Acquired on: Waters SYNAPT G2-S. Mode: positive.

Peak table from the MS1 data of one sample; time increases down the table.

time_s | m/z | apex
875 | 156.959 | 5.0e2
876 | 132.015 | 5.8e2
876 | 255.025 | 5.8e2
877 | 251.025 | 7.6e2
878 | 251.034 | 4.6e2
878 | 293.042 | 4.1e2
878 | 442.159 | 4.0e2
878 | 386.310 | 3.8e2
878 | 132.017 | 5.0e2
878 | 178.058 | 4.9e2
879 | 161.049 | 7.1e2
879 | 407.312 | 3.7e2
879 | 429.104 | 3.7e2
879 | 497.038 | 4.6e2
879 | 758.188 | 4.6e2
879 | 107.015 | 5.9e2
879 | 364.274 | 5.3e2
881 | 759.186 | 4.1e2
881 | 176.071 | 4.3e2
885 | 364.176 | 6.1e2
886 | 407.820 | 3.9e2
886 | 147.044 | 7.2e2
886 | 343.269 | 5.4e2
887 | 251.031 | 5.1e2
887 | 192.071 | 4.7e2
888 | 163.038 | 6.1e2
888 | 338.989 | 4.5e2
888 | 407.316 | 4.1e2
888 | 237.053 | 4.7e2
888 | 499.037 | 6.0e2
888 | 686.169 | 4.2e2
889 | 117.999 | 4.8e2
889 | 338.161 | 3.8e2
890 | 178.058 | 5.9e2
890 | 343.771 | 4.2e2
891 | 446.037 | 4.3e2
891 | 427.291 | 3.8e2
892 | 132.013 | 5.0e2
892 | 269.108 | 6.7e2
894 | 136.012 | 5.9e2
894 | 347.172 | 3.8e2
895 | 685.171 | 6.5e2
895 | 444.038 | 4.3e2
895 | 238.103 | 3.7e2
895 | 178.055 | 7.9e2
895 | 364.273 | 6.1e2
895 | 62.990 | 5.4e2
895 | 150.025 | 4.3e2
896 | 341.208 | 7.4e2
896 | 342.755 | 5.0e2
896 | 322.254 | 4.0e2
896 | 417.050 | 6.9e2
896 | 192.070 | 4.8e2
896 | 347.168 | 3.8e2
897 | 131.050 | 3.7e2
899 | 381.203 | 4.7e2
899 | 611.157 | 4.4e2
899 | 364.175 | 4.5e2
899 | 280.109 | 4.3e2
899 | 142.036 | 3.9e2
899 | 278.711 | 5.5e2
899 | 118.001 | 5.4e2
900 | 257.190 | 6.2e2
900 | 176.069 | 4.8e2
900 | 161.049 | 5.7e2
901 | 137.005 | 6.8e2
901 | 337.091 | 5.4e2
901 | 410.265 | 4.9e2
901 | 497.040 | 4.2e2
901 | 262.060 | 3.7e2
901 | 364.274 | 7.1e2
901 | 295.123 | 4.7e2
902 | 304.287 | 6.3e2
902 | 385.794 | 5.1e2
902 | 318.983 | 3.8e2
905 | 684.173 | 7.8e2
905 | 263.051 | 4.3e2
905 | 79.054 | 5.7e2
905 | 136.011 | 7.3e2
905 | 501.032 | 4.8e2
905 | 280.112 | 4.3e2
905 | 350.101 | 3.9e2
905 | 295.120 | 3.8e2
906 | 337.991 | 5.4e2
906 | 611.160 | 4.7e2
906 | 376.947 | 4.2e2
906 | 321.747 | 5.2e2
906 | 192.070 | 4.2e2
906 | 317.076 | 4.0e2
906 | 347.170 | 4.1e2
906 | 250.071 | 4.0e2
906 | 127.019 | 3.9e2
907 | 367.224 | 5.7e2
908 | 417.053 | 5.6e2
908 | 342.754 | 4.8e2
908 | 255.027 | 6.4e2
908 | 364.176 | 4.3e2
908 | 428.834 | 4.0e2
908 | 453.303 | 4.4e2
908 | 257.190 | 4.4e2
908 | 101.004 | 6.1e2
908 | 364.791 | 4.9e2
908 | 338.163 | 4.7e2
909 | 470.329 | 5.7e2
909 | 427.292 | 5.4e2
909 | 79.054 | 5.5e2
910 | 361.084 | 6.1e2
910 | 192.071 | 4.7e2
912 | 513.369 | 4.5e2
912 | 499.035 | 6.1e2
912 | 295.121 | 5.4e2
915 | 300.230 | 6.5e2
915 | 442.158 | 5.2e2
915 | 279.128 | 5.4e2
915 | 178.058 | 5.0e2
915 | 386.307 | 4.0e2
916 | 343.272 | 5.1e2
916 | 150.026 | 4.2e2
916 | 239.014 | 5.9e2
916 | 427.291 | 6.0e2
918 | 684.180 | 3.8e2
918 | 350.104 | 5.9e2
918 | 176.069 | 5.7e2
918 | 347.169 | 4.7e2
919 | 444.039 | 4.5e2
919 | 136.012 | 5.8e2
919 | 132.017 | 5.7e2
919 | 147.044 | 7.2e2
919 | 280.112 | 3.7e2
919 | 134.025 | 4.5e2
921 | 610.162 | 4.3e2
921 | 257.191 | 4.3e2
921 | 364.274 | 4.2e2
921 | 342.756 | 6.2e2
922 | 132.015 | 6.2e2
922 | 407.314 | 4.8e2
922 | 281.143 | 7.8e2
922 | 269.107 | 7.0e2
922 | 295.121 | 4.7e2
923 | 321.234 | 4.3e2
923 | 280.110 | 4.1e2
923 | 239.018 | 3.7e2
923 | 278.710 | 5.0e2
923 | 269.042 | 3.8e2
927 | 136.012 | 5.8e2
928 | 497.037 | 5.3e2
928 | 300.230 | 7.1e2
928 | 427.289 | 5.8e2
929 | 279.126 | 5.8e2
929 | 132.016 | 4.8e2
929 | 321.750 | 6.8e2
930 | 62.990 | 4.0e2
931 | 239.014 | 4.4e2
931 | 137.005 | 5.0e2
931 | 317.075 | 4.3e2
931 | 322.936 | 4.7e2
931 | 257.191 | 3.8e2
932 | 610.150 | 5.6e2
932 | 194.974 | 5.0e2
932 | 486.483 | 3.8e2
932 | 336.992 | 7.7e2
932 | 342.755 | 4.7e2
932 | 263.048 | 4.0e2
932 | 337.081 | 8.2e2
933 | 758.182 | 4.3e2
933 | 219.007 | 6.5e2
933 | 278.712 | 4.5e2
933 | 410.266 | 4.1e2
933 | 322.252 | 3.8e2
936 | 343.271 | 6.1e2
936 | 407.315 | 3.8e2
936 | 117.999 | 4.6e2
936 | 173.059 | 4.8e2
937 | 686.164 | 5.6e2
937 | 192.070 | 5.0e2
937 | 364.790 | 4.9e2
939 | 194.972 | 5.6e2
940 | 161.049 | 6.5e2
940 | 444.038 | 5.3e2
941 | 760.189 | 4.6e2
941 | 759.180 | 5.4e2
941 | 300.228 | 5.2e2
941 | 501.033 | 4.9e2
941 | 147.045 | 6.9e2
941 | 367.227 | 4.6e2
941 | 134.024 | 4.3e2
941 | 427.293 | 3.7e2
942 | 269.109 | 4.3e2
942 | 136.009 | 7.2e2
942 | 458.454 | 5.2e2
942 | 448.032 | 4.9e2
942 | 362.082 | 3.8e2
942 | 384.250 | 5.5e2
942 | 219.009 | 6.0e2
942 | 334.324 | 3.9e2
945 | 501.033 | 5.0e2
945 | 347.167 | 4.8e2
945 | 458.451 | 4.0e2
945 | 537.141 | 4.4e2
946 | 514.512 | 7.1e2
946 | 81.070 | 6.7e2
946 | 499.038 | 6.4e2
946 | 137.005 | 4.7e2
946 | 342.752 | 4.4e2
946 | 324.188 | 4.3e2
946 | 497.034 | 4.3e2
946 | 281.145 | 6.0e2
947 | 536.141 | 5.6e2
947 | 338.161 | 3.7e2
947 | 458.455 | 5.5e2
947 | 361.352 | 4.4e2
948 | 446.035 | 6.0e2
948 | 442.159 | 4.9e2
948 | 142.036 | 3.9e2
948 | 444.041 | 5.2e2
948 | 762.180 | 3.8e2
949 | 79.054 | 4.1e2
949 | 362.082 | 3.9e2
949 | 613.154 | 3.7e2
949 | 501.033 | 5.3e2
950 | 279.128 | 6.4e2
950 | 107.015 | 4.6e2
950 | 161.049 | 6.2e2
950 | 269.106 | 4.5e2
950 | 486.482 | 3.7e2
952 | 233.077 | 4.0e2
955 | 79.054 | 5.5e2
955 | 613.159 | 4.4e2
956 | 361.353 | 5.5e2
956 | 269.108 | 5.6e2
956 | 442.155 | 4.5e2
956 | 688.167 | 7.0e2
957 | 297.137 | 7.8e2
957 | 612.162 | 7.7e2
957 | 137.006 | 5.3e2
957 | 132.015 | 5.1e2
957 | 251.028 | 7.1e2
957 | 136.011 | 6.1e2
957 | 178.055 | 5.0e2
957 | 295.122 | 5.4e2
957 | 613.156 | 5.4e2
958 | 336.993 | 4.1e2
959 | 364.179 | 4.3e2
959 | 236.056 | 6.7e2
959 | 238.019 | 6.0e2
959 | 688.171 | 5.9e2
959 | 176.070 | 5.1e2
959 | 906.209 | 4.6e2
959 | 269.106 | 4.2e2
959 | 367.224 | 4.1e2
959 | 393.036 | 4.1e2
960 | 219.008 | 7.0e2
961 | 763.181 | 4.2e2
962 | 613.155 | 3.9e2
966 | 799.210 | 4.1e2
966 | 163.038 | 3.9e2
967 | 874.225 | 5.3e2
967 | 239.014 | 3.8e2
967 | 214.247 | 3.9e2
967 | 156.960 | 4.2e2
968 | 361.349 | 5.7e2
968 | 101.004 | 5.1e2
969 | 251.028 | 6.7e2
970 | 194.974 | 4.2e2
971 | 334.327 | 4.1e2
971 | 949.233 | 5.9e2
972 | 983.218 | 4.2e2
972 | 347.167 | 4.0e2
976 | 132.015 | 5.7e2
976 | 173.058 | 4.3e2
977 | 458.453 | 7.3e2
977 | 497.039 | 7.1e2
977 | 876.219 | 5.9e2
977 | 295.123 | 4.9e2
978 | 837.194 | 6.9e2
979 | 951.237 | 6.3e2
979 | 876.224 | 4.0e2
980 | 538.143 | 5.5e2
980 | 362.355 | 3.7e2
980 | 1023.262 | 5.0e2
982 | 194.972 | 4.5e2
982 | 985.222 | 5.7e2
982 | 912.205 | 4.7e2
983 | 1022.255 | 7.8e2
983 | 117.999 | 4.0e2
983 | 337.089 | 6.0e2
983 | 62.990 | 5.4e2
984 | 687.176 | 6.5e2
984 | 551.609 | 4.4e2
984 | 1057.254 | 4.1e2
985 | 355.056 | 4.0e2
986 | 136.010 | 7.2e2
986 | 501.031 | 5.4e2
986 | 687.168 | 7.8e2
986 | 537.142 | 5.5e2
988 | 1023.264 | 7.9e2
988 | 613.149 | 4.7e2
988 | 161.049 | 4.0e2
989 | 1058.238 | 7.6e2
993 | 163.039 | 6.6e2
993 | 355.053 | 4.1e2
994 | 688.163 | 5.7e2
996 | 240.261 | 4.4e2
996 | 263.049 | 4.0e2
997 | 1095.260 | 8.0e2
997 | 284.321 | 4.6e2
997 | 486.478 | 3.9e2
998 | 986.225 | 7.7e2
998 | 355.058 | 5.3e2
999 | 297.137 | 7.1e2
999 | 448.033 | 6.2e2
1000 | 537.146 | 6.1e2
1000 | 1099.258 | 4.1e2
1001 | 762.181 | 5.7e2
1001 | 550.602 | 5.3e2
1001 | 538.135 | 4.1e2
1001 | 1169.275 | 3.9e2
1002 | 178.056 | 5.5e2
1002 | 251.030 | 3.8e2
1004 | 337.079 | 4.0e2
1006 | 613.152 | 6.7e2
1008 | 947.244 | 6.1e2
1008 | 538.140 | 5.0e2
1008 | 710.174 | 4.0e2
1009 | 550.609 | 4.7e2
1009 | 949.246 | 4.5e2
1009 | 605.036 | 4.4e2
1011 | 361.077 | 4.1e2
1011 | 1100.269 | 4.0e2
1012 | 355.057 | 4.8e2
1012 | 1061.247 | 4.3e2
1012 | 515.515 | 5.9e2
1012 | 238.018 | 3.8e2
1013 | 983.250 | 4.0e2
1014 | 350.101 | 4.1e2
1014 | 495.043 | 3.9e2
1014 | 552.038 | 3.7e2
1015 | 1173.292 | 4.3e2
1015 | 262.055 | 6.3e2
1015 | 459.458 | 3.9e2
1015 | 132.014 | 3.8e2
1016 | 147.044 | 5.5e2
1016 | 136.009 | 4.5e2
1016 | 1023.249 | 4.1e2
1020 | 161.048 | 3.9e2
1021 | 281.042 | 4.8e2
1022 | 949.244 | 4.8e2
1022 | 136.011 | 4.0e2
1023 | 909.201 | 4.7e2
1023 | 947.246 | 3.8e2
1023 | 874.222 | 4.1e2
1024 | 950.234 | 4.4e2
1024 | 107.015 | 4.4e2
1024 | 242.277 | 4.1e2
1024 | 1021.257 | 5.8e2
1025 | 710.167 | 3.8e2
1026 | 442.040 | 4.0e2
1027 | 361.082 | 4.0e2
1027 | 1023.264 | 5.3e2
1027 | 337.091 | 4.7e2
1027 | 1021.269 | 4.1e2
1031 | 347.169 | 4.6e2
1032 | 948.243 | 6.6e2
1032 | 660.031 | 4.0e2
1034 | 837.194 | 3.7e2
1034 | 909.207 | 8.0e2
1034 | 262.053 | 6.8e2
1034 | 614.153 | 4.6e2
1034 | 161.059 | 4.0e2
1034 | 554.033 | 3.8e2
1034 | 1022.266 | 3.8e2
1034 | 605.037 | 3.7e2
1034 | 92.999 | 8.0e2
1034 | 713.030 | 4.4e2
1035 | 835.187 | 6.2e2
1036 | 503.028 | 4.9e2
1036 | 873.233 | 3.8e2
1037 | 136.008 | 4.0e2
1037 | 1174.285 | 6.1e2
1038 | 949.234 | 5.2e2
1038 | 161.049 | 4.0e2
1038 | 873.222 | 7.1e2
1038 | 338.038 | 4.5e2
1038 | 515.515 | 8.1e2
1038 | 762.186 | 7.9e2
1038 | 448.033 | 5.3e2
1040 | 875.222 | 6.1e2
1040 | 337.089 | 5.8e2
1040 | 361.079 | 3.7e2
1040 | 136.011 | 5.3e2
1040 | 1134.257 | 4.9e2
1040 | 391.038 | 4.1e2
1040 | 613.158 | 7.9e2
1040 | 1023.253 | 5.9e2
1040 | 364.175 | 4.6e2
1041 | 688.164 | 5.7e2
1042 | 909.228 | 3.8e2
1042 | 178.055 | 4.7e2
1042 | 415.018 | 3.9e2
1044 | 761.172 | 5.2e2
